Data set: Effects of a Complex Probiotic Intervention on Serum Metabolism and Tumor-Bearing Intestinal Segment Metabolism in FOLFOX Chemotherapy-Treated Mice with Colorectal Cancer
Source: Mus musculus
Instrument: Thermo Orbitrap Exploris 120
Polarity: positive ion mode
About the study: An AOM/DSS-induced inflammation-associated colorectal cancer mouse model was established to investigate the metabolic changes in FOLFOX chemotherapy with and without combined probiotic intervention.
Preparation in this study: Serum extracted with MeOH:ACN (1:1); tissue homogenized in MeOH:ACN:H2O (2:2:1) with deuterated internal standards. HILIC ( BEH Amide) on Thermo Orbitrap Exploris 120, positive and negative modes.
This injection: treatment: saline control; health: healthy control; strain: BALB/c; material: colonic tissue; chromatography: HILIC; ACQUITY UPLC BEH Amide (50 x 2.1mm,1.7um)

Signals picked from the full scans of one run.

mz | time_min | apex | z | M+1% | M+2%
514.337 | 2.39 | 2.2e5 | - | - | -
564.270 | 2.40 | 2.6e6 | 1 | 27 | 9
122.081 | 2.40 | 7.5e5 | - | - | -
586.252 | 2.40 | 6.4e5 | - | - | -
508.303 | 2.40 | 5.5e5 | - | - | -
166.073 | 2.40 | 4.3e5 | - | - | -
192.113 | 2.40 | 4.0e5 | - | - | -
373.244 | 2.40 | 4.0e5 | - | - | -
589.309 | 2.40 | 3.1e5 | - | - | -
191.095 | 2.40 | 2.6e5 | - | - | -
246.134 | 2.40 | 2.3e5 | - | - | -
130.097 | 2.41 | 2.2e6 | 1 | 6 | -
128.082 | 2.41 | 7.4e5 | - | - | -
302.218 | 2.41 | 6.5e5 | - | - | -
274.165 | 2.41 | 6.1e5 | - | - | -
144.113 | 2.41 | 5.3e5 | - | - | -
316.212 | 2.41 | 4.2e5 | - | - | -
295.097 | 2.41 | 4.1e5 | - | - | -
178.071 | 2.41 | 3.3e5 | - | - | -
170.129 | 2.41 | 3.2e5 | - | - | -
259.101 | 2.41 | 3.0e5 | - | - | -
220.100 | 2.42 | 1.2e6 | 1 | 12 | -
223.094 | 2.42 | 8.3e5 | - | - | -
512.298 | 2.42 | 7.0e5 | - | - | -
130.050 | 2.42 | 4.8e5 | - | - | -
180.978 | 2.42 | 2.6e5 | - | - | -
156.113 | 2.42 | 2.5e5 | - | - | -
403.219 | 2.42 | 2.3e5 | - | - | -
217.097 | 2.43 | 5.9e5 | - | - | -
256.140 | 2.43 | 4.9e5 | - | - | -
224.089 | 2.43 | 3.6e5 | - | - | -
100.076 | 2.43 | 2.8e5 | - | - | -
94.065 | 2.43 | 2.5e5 | - | - | -
601.335 | 2.44 | 3.7e6 | 1 | 29 | -
170.081 | 2.44 | 3.6e6 | 1 | 8 | -
205.104 | 2.44 | 2.0e6 | - | - | -
623.317 | 2.44 | 1.6e6 | - | - | -
498.283 | 2.44 | 1.6e6 | 1 | 24 | -
432.395 | 2.44 | 1.1e6 | 1 | 33 | -
639.290 | 2.44 | 9.8e5 | - | - | -
118.122 | 2.44 | 7.4e5 | - | - | -
133.072 | 2.44 | 5.4e5 | - | - | -
145.072 | 2.44 | 5.1e5 | - | - | -
90.055 | 2.44 | 3.8e5 | - | - | -
159.168 | 2.44 | 3.6e5 | - | - | -
341.305 | 2.44 | 3.3e5 | - | - | -
188.128 | 2.44 | 2.7e5 | - | - | -
207.076 | 2.44 | 2.5e5 | - | - | -
90.091 | 2.45 | 1.5e6 | - | - | -
72.081 | 2.45 | 1.4e6 | - | - | -
256.097 | 2.45 | 1.1e6 | 1 | 19 | -
85.076 | 2.45 | 7.0e5 | - | - | -
581.308 | 2.45 | 6.1e5 | - | - | -
185.128 | 2.45 | 5.9e5 | - | - | -
434.411 | 2.45 | 5.9e5 | - | - | -
599.319 | 2.45 | 4.6e5 | - | - | -
128.095 | 2.45 | 3.3e5 | - | - | -
228.083 | 2.45 | 3.0e5 | - | - | -
412.427 | 2.45 | 2.5e5 | - | - | -
425.276 | 2.45 | 2.2e5 | - | - | -
302.196 | 2.46 | 2.6e6 | 1 | 17 | -
314.181 | 2.46 | 1.2e6 | - | - | -
248.077 | 2.46 | 9.8e5 | - | - | -
369.112 | 2.46 | 9.0e5 | - | - | -
297.154 | 2.46 | 5.8e5 | - | - | -
264.054 | 2.46 | 5.7e5 | - | - | -
131.049 | 2.46 | 5.4e5 | - | - | -
210.050 | 2.46 | 5.2e5 | - | - | -
175.001 | 2.46 | 4.8e5 | - | - | -
283.129 | 2.46 | 4.4e5 | - | - | -
286.089 | 2.46 | 4.0e5 | - | - | -
270.059 | 2.46 | 3.5e5 | - | - | -
226.024 | 2.46 | 3.3e5 | - | - | -
190.086 | 2.46 | 3.2e5 | - | - | -
289.103 | 2.46 | 3.1e5 | - | - | -
159.028 | 2.46 | 3.0e5 | - | - | -
373.281 | 2.46 | 2.9e5 | - | - | -
130.122 | 2.46 | 2.8e5 | - | - | -
319.136 | 2.46 | 2.8e5 | - | - | -
286.035 | 2.46 | 2.6e5 | - | - | -
254.113 | 2.46 | 2.4e5 | - | - | -
205.061 | 2.47 | 3.2e6 | 1 | 9 | -
410.410 | 2.47 | 2.7e6 | 1 | 27 | -
103.054 | 2.47 | 1.2e6 | - | - | -
371.124 | 2.47 | 1.0e6 | - | - | -
149.060 | 2.47 | 8.5e5 | - | - | -
302.064 | 2.47 | 7.0e5 | - | - | -
134.032 | 2.47 | 5.1e5 | - | - | -
114.091 | 2.47 | 5.0e5 | - | - | -
342.152 | 2.47 | 4.2e5 | - | - | -
191.081 | 2.47 | 3.9e5 | - | - | -
150.006 | 2.47 | 3.8e5 | - | - | -
220.108 | 2.47 | 3.7e5 | - | - | -
159.113 | 2.47 | 3.6e5 | - | - | -
156.149 | 2.47 | 3.6e5 | - | - | -
328.063 | 2.47 | 2.8e5 | - | - | -
332.181 | 2.47 | 2.5e5 | - | - | -
394.161 | 2.47 | 2.3e5 | - | - | -
358.036 | 2.47 | 2.2e5 | - | - | -
567.190 | 2.48 | 3.1e6 | 1 | 22 | -
99.092 | 2.48 | 2.6e6 | - | - | -
555.293 | 2.48 | 2.1e6 | 1 | 29 | -
585.340 | 2.48 | 1.8e6 | 1 | 28 | 16
589.172 | 2.48 | 1.7e6 | 1 | 23 | -
188.176 | 2.48 | 1.5e6 | 1 | 10 | -
573.303 | 2.48 | 1.5e6 | - | - | -
146.165 | 2.48 | 1.2e6 | - | - | -
192.102 | 2.48 | 1.1e6 | - | - | -
358.207 | 2.48 | 1.1e6 | - | - | -
605.146 | 2.48 | 1.1e6 | 1 | 24 | -
595.285 | 2.48 | 7.4e5 | - | - | -
738.382 | 2.48 | 7.3e5 | - | - | -
153.054 | 2.48 | 6.4e5 | - | - | -
410.189 | 2.48 | 6.2e5 | - | - | -
153.041 | 2.48 | 4.8e5 | - | - | -
204.159 | 2.48 | 4.3e5 | - | - | -
206.045 | 2.48 | 4.1e5 | - | - | -
395.141 | 2.48 | 3.8e5 | - | - | -
366.089 | 2.48 | 3.4e5 | - | - | -
186.112 | 2.48 | 3.1e5 | - | - | -
167.083 | 2.48 | 3.0e5 | - | - | -
225.123 | 2.48 | 2.8e5 | - | - | -
172.096 | 2.48 | 2.6e5 | - | - | -
158.117 | 2.50 | 3.1e6 | 1 | 9 | -
408.395 | 2.50 | 1.6e6 | 1 | 29 | -
228.026 | 2.50 | 7.0e5 | - | - | -
215.139 | 2.50 | 6.8e5 | - | - | -
244.000 | 2.50 | 6.2e5 | - | - | -
314.207 | 2.50 | 5.9e5 | - | - | -
253.128 | 2.50 | 5.7e5 | - | - | -
274.212 | 2.50 | 5.6e5 | - | - | -
270.154 | 2.50 | 5.2e5 | - | - | -
175.119 | 2.51 | 2.1e6 | 1 | 7 | -
294.144 | 2.51 | 1.9e6 | - | - | -
559.324 | 2.51 | 1.5e6 | - | - | -
337.139 | 2.51 | 9.3e5 | 1 | 29 | -
275.110 | 2.51 | 8.2e5 | - | - | -
734.569 | 2.51 | 7.3e5 | - | - | -
291.084 | 2.51 | 5.6e5 | - | - | -
258.054 | 2.51 | 5.5e5 | - | - | -
313.037 | 2.51 | 5.4e5 | - | - | -
335.128 | 2.51 | 5.4e5 | - | - | -
332.101 | 2.51 | 4.9e5 | - | - | -
704.578 | 2.51 | 4.8e5 | - | - | -
426.028 | 2.51 | 3.8e5 | - | - | -
379.137 | 2.51 | 3.8e5 | - | - | -
236.131 | 2.51 | 3.7e5 | - | - | -
230.070 | 2.51 | 3.6e5 | - | - | -
312.005 | 2.51 | 3.0e5 | - | - | -
359.229 | 2.51 | 3.0e5 | - | - | -
488.188 | 2.51 | 2.9e5 | - | - | -
782.569 | 2.51 | 2.7e5 | - | - | -
299.031 | 2.51 | 2.6e5 | - | - | -
340.158 | 2.51 | 2.6e5 | - | - | -
329.211 | 2.51 | 2.3e5 | - | - | -
384.395 | 2.52 | 3.2e6 | 1 | 25 | -
264.126 | 2.52 | 2.7e6 | 1 | 13 | -
223.108 | 2.52 | 1.4e6 | - | - | -
198.974 | 2.52 | 1.4e6 | - | - | -
342.169 | 2.52 | 1.3e6 | 1 | 13 | -
255.119 | 2.52 | 1.2e6 | - | - | -
173.081 | 2.52 | 1.2e6 | - | - | -
146.060 | 2.52 | 1.1e6 | - | - | -
159.091 | 2.52 | 1.1e6 | - | - | -
170.060 | 2.52 | 9.2e5 | - | - | -
320.127 | 2.52 | 8.0e5 | - | - | -
345.187 | 2.52 | 7.8e5 | - | - | -
254.136 | 2.52 | 7.8e5 | - | - | -
402.233 | 2.52 | 7.3e5 | - | - | -
85.028 | 2.52 | 7.1e5 | - | - | -
214.948 | 2.52 | 7.1e5 | - | - | -
85.030 | 2.52 | 5.9e5 | - | - | -
214.092 | 2.52 | 5.7e5 | - | - | -
326.192 | 2.52 | 5.5e5 | - | - | -
304.044 | 2.52 | 5.4e5 | - | - | -
349.101 | 2.52 | 4.7e5 | - | - | -
192.065 | 2.52 | 4.7e5 | - | - | -
275.010 | 2.52 | 4.6e5 | - | - | -
173.128 | 2.52 | 4.5e5 | - | - | -
391.200 | 2.52 | 4.2e5 | - | - | -
270.110 | 2.52 | 4.1e5 | - | - | -
365.078 | 2.52 | 4.1e5 | - | - | -
176.065 | 2.52 | 4.0e5 | - | - | -
352.977 | 2.52 | 3.7e5 | - | - | -
252.102 | 2.52 | 3.7e5 | - | - | -
271.097 | 2.52 | 3.6e5 | - | - | -
760.584 | 2.52 | 3.4e5 | 1 | 63 | -
258.137 | 2.52 | 3.3e5 | - | - | -
134.114 | 2.52 | 3.1e5 | - | - | -
236.124 | 2.52 | 3.1e5 | - | - | -
71.049 | 2.52 | 3.0e5 | - | - | -
144.081 | 2.52 | 2.8e5 | - | - | -
248.043 | 2.52 | 2.8e5 | - | - | -
450.245 | 2.52 | 2.7e5 | - | - | -
118.065 | 2.52 | 2.6e5 | - | - | -
397.046 | 2.52 | 2.6e5 | - | - | -
288.070 | 2.52 | 2.5e5 | - | - | -
312.116 | 2.52 | 2.5e5 | - | - | -
758.569 | 2.52 | 2.5e5 | - | - | -
147.113 | 2.52 | 2.5e5 | - | - | -
297.062 | 2.52 | 2.3e5 | - | - | -
387.987 | 2.52 | 2.2e5 | - | - | -
242.100 | 2.53 | 2.4e6 | - | - | -
430.266 | 2.53 | 1.8e6 | - | - | -
74.071 | 2.53 | 1.7e6 | - | - | -
290.196 | 2.53 | 1.6e6 | - | - | -
142.134 | 2.53 | 1.4e6 | - | - | -
182.081 | 2.53 | 1.0e6 | - | - | -
209.092 | 2.53 | 1.0e6 | - | - | -
256.117 | 2.53 | 9.8e5 | - | - | -
207.080 | 2.53 | 6.8e5 | - | - | -
382.379 | 2.53 | 6.8e5 | - | - | -
446.259 | 2.53 | 5.7e5 | - | - | -
231.091 | 2.53 | 5.5e5 | - | - | -
125.107 | 2.53 | 4.6e5 | - | - | -
203.150 | 2.53 | 3.9e5 | - | - | -
452.247 | 2.53 | 3.3e5 | - | - | -
227.042 | 2.53 | 3.1e5 | - | - | -
266.088 | 2.53 | 2.8e5 | - | - | -
230.922 | 2.53 | 2.4e5 | - | - | -
187.049 | 2.53 | 2.3e5 | - | - | -
322.106 | 2.54 | 1.9e6 | - | - | -
202.107 | 2.54 | 8.4e5 | - | - | -
127.123 | 2.54 | 5.4e5 | - | - | -
111.016 | 2.54 | 4.4e5 | - | - | -
403.144 | 2.54 | 3.7e5 | - | - | -
98.975 | 2.54 | 3.1e5 | - | - | -
349.233 | 2.55 | 2.0e6 | - | - | -
191.150 | 2.55 | 1.8e6 | - | - | -
199.001 | 2.55 | 7.2e5 | - | - | -
432.394 | 2.55 | 6.3e5 | - | - | -
126.022 | 2.55 | 2.3e5 | - | - | -
144.102 | 2.56 | 2.6e6 | - | - | -
216.054 | 2.56 | 2.0e6 | - | - | -
130.086 | 2.56 | 1.3e6 | - | - | -
266.203 | 2.56 | 1.2e6 | - | - | -
128.146 | 2.56 | 6.3e5 | - | - | -
280.129 | 2.56 | 5.4e5 | - | - | -
202.074 | 2.56 | 2.7e5 | - | - | -
200.077 | 2.57 | 1.6e6 | - | - | -
247.201 | 2.58 | 1.1e6 | - | - | -
365.207 | 2.58 | 9.9e5 | - | - | -
222.183 | 2.58 | 9.8e5 | - | - | -
423.287 | 2.58 | 5.4e5 | - | - | -
296.218 | 2.62 | 5.2e5 | - | - | -
243.183 | 2.63 | 1.4e6 | 1 | 12 | -
255.119 | 2.63 | 9.4e5 | - | - | -
394.114 | 2.63 | 4.6e5 | - | - | -
205.044 | 2.63 | 4.4e5 | - | - | -
345.187 | 2.63 | 3.4e5 | - | - | -
307.122 | 2.63 | 3.0e5 | - | - | -
342.170 | 2.63 | 3.0e5 | - | - | -
236.074 | 2.64 | 6.5e5 | - | - | -
397.271 | 2.64 | 6.3e5 | - | - | -
104.136 | 2.64 | 6.0e5 | - | - | -
384.395 | 2.64 | 2.3e5 | - | - | -
328.152 | 2.65 | 8.6e5 | - | - | -
665.306 | 2.65 | 3.5e5 | - | - | -
223.084 | 2.65 | 3.1e5 | - | - | -
277.101 | 2.65 | 2.5e5 | - | - | -
282.104 | 2.66 | 2.8e5 | - | - | -
179.005 | 2.67 | 1.5e6 | - | - | -
148.114 | 2.69 | 1.3e6 | - | - | -
506.278 | 2.69 | 2.9e5 | - | - | -
182.075 | 2.69 | 2.5e5 | - | - | -
158.067 | 2.69 | 2.4e5 | - | - | -
239.103 | 2.70 | 2.6e6 | - | - | -
72.081 | 2.70 | 2.1e6 | - | - | -
184.003 | 2.70 | 7.9e5 | - | - | -
247.111 | 2.70 | 5.2e5 | - | - | -
663.290 | 2.70 | 3.2e5 | - | - | -
104.053 | 2.71 | 2.5e6 | - | - | -
230.139 | 2.71 | 1.8e6 | - | - | -
337.056 | 2.71 | 1.6e6 | - | - | -
89.035 | 2.71 | 1.4e6 | - | - | -
322.055 | 2.71 | 9.3e5 | - | - | -
248.026 | 2.71 | 8.9e5 | - | - | -
229.032 | 2.71 | 7.5e5 | - | - | -
343.060 | 2.71 | 7.3e5 | - | - | -
307.044 | 2.71 | 6.1e5 | - | - | -
194.022 | 2.71 | 5.5e5 | - | - | -
151.058 | 2.71 | 4.2e5 | - | - | -
102.055 | 2.71 | 3.7e5 | - | - | -
261.039 | 2.71 | 3.4e5 | - | - | -
199.101 | 2.71 | 2.9e5 | - | - | -
213.054 | 2.71 | 2.9e5 | - | - | -
117.048 | 2.71 | 2.7e5 | - | - | -
272.982 | 2.71 | 2.4e5 | - | - | -
444.013 | 2.71 | 2.3e5 | - | - | -
435.270 | 2.72 | 3.6e6 | - | - | -
189.134 | 2.72 | 3.3e6 | 1 | 9 | -
232.049 | 2.72 | 2.6e6 | 1 | 14 | 18
321.238 | 2.72 | 2.2e6 | - | - | -
321.079 | 2.72 | 1.3e6 | 1 | 21 | 22
254.031 | 2.72 | 1.2e6 | 1 | 14 | 16
470.129 | 2.72 | 1.1e6 | - | - | -
359.037 | 2.72 | 8.4e5 | - | - | -
268.113 | 2.72 | 5.4e5 | - | - | -
1089.176 | 2.72 | 5.1e5 | - | - | -
316.106 | 2.72 | 4.0e5 | - | - | -
235.023 | 2.72 | 3.8e5 | - | - | -
314.009 | 2.72 | 3.4e5 | - | - | -
270.058 | 2.72 | 3.1e5 | - | - | -
107.967 | 2.72 | 3.1e5 | - | - | -
221.018 | 2.72 | 2.9e5 | - | - | -
284.087 | 2.72 | 2.8e5 | - | - | -
283.021 | 2.72 | 2.7e5 | - | - | -
734.568 | 2.72 | 2.4e5 | - | - | -
257.005 | 2.72 | 2.4e5 | - | - | -
159.065 | 2.73 | 2.2e6 | - | - | -
256.094 | 2.73 | 1.5e6 | 1 | 12 | -
282.142 | 2.73 | 1.3e6 | - | - | -
85.028 | 2.73 | 1.3e6 | - | - | -
85.030 | 2.73 | 1.3e6 | - | - | -
300.129 | 2.73 | 9.2e5 | - | - | -
206.078 | 2.73 | 3.7e5 | - | - | -
85.027 | 2.73 | 3.3e5 | - | - | -
291.070 | 2.73 | 2.7e5 | - | - | -
286.108 | 2.73 | 2.5e5 | - | - | -
185.021 | 2.73 | 2.3e5 | - | - | -
222.055 | 2.73 | 2.2e5 | - | - | -
311.035 | 2.73 | 2.2e5 | - | - | -
142.035 | 2.74 | 2.0e6 | 1 | 16 | 16
158.012 | 2.74 | 1.2e6 | - | - | -
199.999 | 2.74 | 5.5e5 | - | - | -
298.116 | 2.74 | 5.4e5 | - | - | -
176.139 | 2.74 | 3.9e5 | - | - | -
263.061 | 2.74 | 2.5e5 | - | - | -
332.052 | 2.74 | 2.2e5 | - | - | -
124.024 | 2.75 | 1.9e6 | 1 | 12 | -
173.071 | 2.75 | 1.3e6 | 1 | 11 | -
166.051 | 2.75 | 1.3e6 | - | - | -
189.123 | 2.75 | 1.3e6 | - | - | -
175.108 | 2.75 | 1.1e6 | - | - | -
161.071 | 2.75 | 8.1e5 | - | - | -
247.177 | 2.75 | 4.9e5 | - | - | -
98.975 | 2.75 | 4.5e5 | - | - | -
241.050 | 2.75 | 3.0e5 | - | - | -
263.074 | 2.75 | 2.8e5 | - | - | -
186.112 | 2.75 | 2.8e5 | - | - | -
104.992 | 2.75 | 2.6e5 | - | - | -
183.055 | 2.75 | 2.4e5 | - | - | -
175.119 | 2.76 | 2.5e6 | 1 | 6 | -
127.098 | 2.76 | 1.4e6 | - | - | -
74.096 | 2.76 | 1.1e6 | - | - | -
199.001 | 2.76 | 1.0e6 | - | - | -
200.023 | 2.76 | 9.1e5 | - | - | -
190.097 | 2.76 | 7.8e5 | - | - | -
184.045 | 2.76 | 7.0e5 | - | - | -
192.123 | 2.76 | 5.1e5 | - | - | -
200.996 | 2.76 | 4.2e5 | - | - | -
137.046 | 2.76 | 4.0e5 | - | - | -
156.149 | 2.76 | 3.6e5 | - | - | -
330.060 | 2.76 | 2.5e5 | - | - | -
208.180 | 2.76 | 2.5e5 | - | - | -
139.050 | 2.78 | 3.4e6 | - | - | -
215.139 | 2.78 | 3.1e6 | 1 | 11 | -
146.165 | 2.78 | 3.0e6 | 1 | 8 | -
168.090 | 2.78 | 2.8e6 | - | - | -
205.118 | 2.78 | 1.5e6 | 1 | 10 | -
230.044 | 2.78 | 1.3e6 | - | - | -
99.092 | 2.78 | 1.1e6 | - | - | -
202.119 | 2.78 | 1.1e6 | - | - | -
142.134 | 2.78 | 8.2e5 | - | - | -
89.107 | 2.78 | 8.2e5 | - | - | -
405.159 | 2.78 | 6.6e5 | - | - | -
525.102 | 2.78 | 5.5e5 | - | - | -
112.050 | 2.78 | 5.4e5 | - | - | -
591.317 | 2.78 | 5.3e5 | - | - | -
117.102 | 2.78 | 5.3e5 | - | - | -
236.131 | 2.78 | 4.9e5 | - | - | -
136.061 | 2.78 | 4.9e5 | - | - | -
122.081 | 2.78 | 4.3e5 | - | - | -
145.133 | 2.78 | 3.9e5 | - | - | -
125.107 | 2.78 | 3.7e5 | - | - | -
145.108 | 2.78 | 3.6e5 | - | - | -
303.145 | 2.78 | 3.4e5 | - | - | -
650.115 | 2.78 | 3.3e5 | - | - | -
84.044 | 2.78 | 3.2e5 | - | - | -
89.071 | 2.78 | 3.0e5 | - | - | -
111.055 | 2.78 | 3.0e5 | - | - | -
298.097 | 2.78 | 3.0e5 | - | - | -
90.091 | 2.78 | 2.8e5 | - | - | -
102.128 | 2.78 | 2.7e5 | - | - | -
211.071 | 2.78 | 2.4e5 | - | - | -
291.016 | 2.78 | 2.3e5 | - | - | -
315.034 | 2.78 | 2.2e5 | - | - | -
350.218 | 2.79 | 3.4e6 | 1 | 17 | -
246.133 | 2.79 | 1.5e6 | - | - | -
184.073 | 2.79 | 5.7e5 | - | - | -
286.176 | 2.79 | 5.6e5 | - | - | -
297.121 | 2.79 | 4.9e5 | - | - | -
645.053 | 2.79 | 3.8e5 | - | - | -
521.037 | 2.79 | 2.5e5 | - | - | -
949.602 | 2.79 | 2.4e5 | 1 | 93 | -
148.004 | 2.80 | 1.5e6 | - | - | -
823.114 | 2.80 | 1.3e6 | 1 | 31 | -
228.109 | 2.80 | 9.5e5 | - | - | -
163.978 | 2.80 | 7.5e5 | - | - | -
643.106 | 2.80 | 7.2e5 | - | - | -
